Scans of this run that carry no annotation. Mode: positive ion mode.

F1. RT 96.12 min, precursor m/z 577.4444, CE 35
#Peak m/z  int
461.477  100
349.353  55
439.429  54
405.365  41
433.447  22
383.323  17
327.346  16
321.199  15
411.445  14
559.783  14
299.298  13
377.336  11
558.425  7
264.215  5
541.528  4

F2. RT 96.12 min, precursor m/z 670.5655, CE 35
#Peak m/z  int
655.329  100
567.603  45
654.573  31
566.554  30
653.934  28
426.024  20
565.738  16
397.382  15
373.244  11
398.413  11
426.689  9
636.876  9
637.610  8
399.455  7
416.343  6
549.386  6
427.663  6
539.597  6
356.400  6
526.838  6
551.261  5
641.283  5
443.435  4
621.433  4
482.500  4
555.303  3
595.590  3
357.373  3
613.168  3
568.218  3

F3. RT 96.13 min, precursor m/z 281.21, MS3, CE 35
#Peak m/z  int
263.297  100
245.424  67
175.080  23
165.137  13
170.995  12
110.796  11
179.033  10
221.164  10
193.065  9
225.114  9
167.109  9
96.925  8
211.078  8
239.143  8
122.834  7
149.152  6
177.031  6
125.086  5
253.125  5
181.109  5
204.917  4
135.228  4
162.861  4
168.950  4
207.122  4
184.963  4
136.895  4
152.919  4

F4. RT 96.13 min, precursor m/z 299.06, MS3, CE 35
#Peak m/z  int
281.255  100

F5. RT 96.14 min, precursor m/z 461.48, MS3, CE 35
#Peak m/z  int
364.024  100

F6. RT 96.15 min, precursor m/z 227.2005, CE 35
#Peak m/z  int
209.121  100
191.108  25
156.986  7
143.024  5
171.105  5

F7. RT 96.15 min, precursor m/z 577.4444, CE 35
#Peak m/z  int
461.390  100
439.444  62
349.310  49
405.306  33
433.372  23
321.250  16
559.635  12
377.443  10
411.399  7
299.232  6
355.396  5
236.201  4

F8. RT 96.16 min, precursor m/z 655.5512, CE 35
#Peak m/z  int
619.421  100
355.188  75
337.301  75
637.291  70
378.002  18
567.438  18
588.281  12
528.276  11
351.371  10
470.571  10
499.043  9
506.214  8
595.395  7
253.202  7
361.081  7
270.995  7
544.639  7
483.521  6
432.335  6
524.536  6
192.002  5
439.523  5
250.235  5
373.742  4
331.253  4
531.748  4
373.006  3
521.539  3
409.340  3
527.422  3

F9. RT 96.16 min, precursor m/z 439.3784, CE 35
#Peak m/z  int
210.973  100
155.073  67
383.247  63
421.430  51
420.404  29
137.021  22
351.328  19
284.252  18
182.983  18
239.048  13
126.961  9
327.110  7
193.144  7
366.057  5
347.288  4
325.404  4
294.337  4

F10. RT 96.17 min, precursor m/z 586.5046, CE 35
#Peak m/z  int
568.331  100
569.236  37
439.330  32
327.185  28
537.255  24
550.764  19
548.800  12
542.463  11
267.128  9
309.140  7
440.335  7
418.202  7
461.373  7
454.748  6
577.264  6
264.805  6
540.594  6
435.261  6
375.968  6
367.281  5
423.368  5
553.463  5
348.051  4
475.534  4
463.149  4
497.221  4
501.076  4
526.613  4
527.610  3
178.928  3

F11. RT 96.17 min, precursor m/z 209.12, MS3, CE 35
#Peak m/z  int
191.096  100
149.072  7
135.081  7
80.899  4
95.003  4

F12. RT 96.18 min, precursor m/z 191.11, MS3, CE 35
#Peak m/z  int
135.034  100
148.989  43
121.054  40
109.053  24
94.909  21
106.971  12
123.033  7
110.903  7
162.978  7
81.039  7
173.036  4
97.076  3

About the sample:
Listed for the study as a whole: food metagenome, blank sample
Mass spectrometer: LTQ-FT (Thermo Fisher Scientific)
Run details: food: Cheese (Parmesan); organism: food metagenome
Study: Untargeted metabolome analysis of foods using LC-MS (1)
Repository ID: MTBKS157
